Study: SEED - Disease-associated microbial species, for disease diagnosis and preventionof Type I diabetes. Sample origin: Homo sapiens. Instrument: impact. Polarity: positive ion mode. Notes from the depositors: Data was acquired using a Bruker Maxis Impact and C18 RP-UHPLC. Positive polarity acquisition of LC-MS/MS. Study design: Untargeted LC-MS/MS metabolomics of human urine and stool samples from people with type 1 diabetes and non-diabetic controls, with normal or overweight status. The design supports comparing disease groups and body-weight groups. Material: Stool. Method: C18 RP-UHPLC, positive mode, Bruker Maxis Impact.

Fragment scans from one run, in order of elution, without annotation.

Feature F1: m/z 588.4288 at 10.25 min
#MZ, Intensity
117.0949, 205
204.1071, 191
313.2095, 195
331.2113, 173
351.7350, 217
389.2593, 311
409.2766, 181
447.3071, 415
467.3231, 228
505.3422, 229
563.3853, 255
585.3834, 192
585.4478, 285
585.5552, 999
586.5580, 280

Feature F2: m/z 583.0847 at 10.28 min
#MZ, Intensity
90.9760, 325
142.9410, 386
158.9669, 422
164.9247, 582
226.9562, 555
240.9259, 350
253.2214, 408
255.2389, 309
283.2678, 609
302.2939, 487
303.2944, 293
313.2057, 322
389.2638, 449
409.2729, 999
438.3007, 379
447.3065, 438
448.3060, 291
467.3226, 435
505.3473, 377
580.0650, 374
580.3943, 629
581.4944, 365

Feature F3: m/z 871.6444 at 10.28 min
#MZ, Intensity
117.0937, 402
157.1238, 428
175.1359, 363
186.1278, 566
215.1479, 268
226.9561, 250
244.1739, 297
313.2077, 274
389.2582, 639
447.3042, 935
505.3478, 949
506.3547, 245
563.3867, 790
564.3876, 354
621.4276, 901
679.4704, 999
680.4765, 468
737.5153, 938
738.5172, 337
795.5593, 414
853.6080, 455
869.0772, 227

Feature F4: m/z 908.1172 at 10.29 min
#MZ, Intensity
226.9579, 34
873.6205, 999
874.1229, 800
874.6257, 464
875.1255, 204
875.6266, 73

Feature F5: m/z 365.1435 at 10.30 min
#MZ, Intensity
90.9783, 497
105.0367, 35
158.9678, 280
163.0809, 26
226.9577, 88
243.1045, 53
365.1434, 999

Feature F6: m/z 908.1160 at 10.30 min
#MZ, Intensity
226.9576, 42
430.9207, 20
873.6188, 999
874.1224, 875
874.6218, 448
875.1252, 210
875.6279, 77
876.1314, 20

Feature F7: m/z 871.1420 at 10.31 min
#MZ, Intensity
99.0814, 289
117.0942, 628
157.1071, 633
175.1353, 536
186.1289, 506
215.1536, 396
233.1782, 495
331.2154, 321
389.2579, 737
447.3029, 910
505.3407, 827
563.3857, 867
621.4340, 903
679.4726, 999
680.4736, 321
737.5155, 651
738.5168, 390
795.5629, 511
796.5568, 300
853.6017, 479
867.6219, 318
869.0831, 296

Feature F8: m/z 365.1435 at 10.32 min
#MZ, Intensity
90.9783, 413
105.0350, 39
158.9675, 235
163.0801, 35
184.8931, 24
226.9578, 119
243.1047, 33
365.1442, 999

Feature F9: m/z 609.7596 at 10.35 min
#MZ, Intensity
158.9685, 36
226.9560, 32
253.2225, 58
255.2371, 64
256.2383, 26
307.2643, 39
309.2839, 39
310.2818, 23
337.1152, 30
389.2534, 21
590.0786, 147
590.4092, 97
590.7558, 60
606.4658, 27
606.5602, 50
607.3823, 22
607.4166, 28
607.4706, 51
607.5387, 500
607.9174, 52
608.1755, 62
609.7610, 999

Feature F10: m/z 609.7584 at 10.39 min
#MZ, Intensity
158.9683, 8
226.9535, 15
253.2234, 15
281.2536, 8
309.2818, 13
310.2847, 7
337.1079, 7
389.2531, 9
447.3044, 10
471.3472, 10
505.3479, 7
590.0818, 14
590.4090, 13
590.7497, 11
606.4653, 9
606.5546, 15
607.3683, 8
607.4135, 8
607.5390, 149
607.9119, 12
608.1849, 14
609.7598, 999

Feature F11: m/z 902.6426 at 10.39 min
#MZ, Intensity
117.0930, 6
157.1228, 7
226.9564, 14
362.9349, 7
447.3040, 11
505.3421, 10
563.3849, 10
621.4315, 13
737.5106, 9
795.5566, 7
873.6215, 32
874.1178, 37
874.6202, 12
899.6418, 17
899.7075, 5
899.9762, 24
900.1498, 8
900.3054, 24
900.6447, 21
900.9772, 13
901.1423, 6
902.6420, 999

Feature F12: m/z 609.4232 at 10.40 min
#MZ, Intensity
129.9906, 9
158.9680, 8
226.9554, 6
253.2188, 9
255.2357, 13
307.2711, 11
309.2848, 11
438.2998, 8
447.3025, 6
471.3519, 11
505.3454, 6
606.5138, 6
606.5571, 19
607.4263, 7
607.5369, 95
609.4236, 999
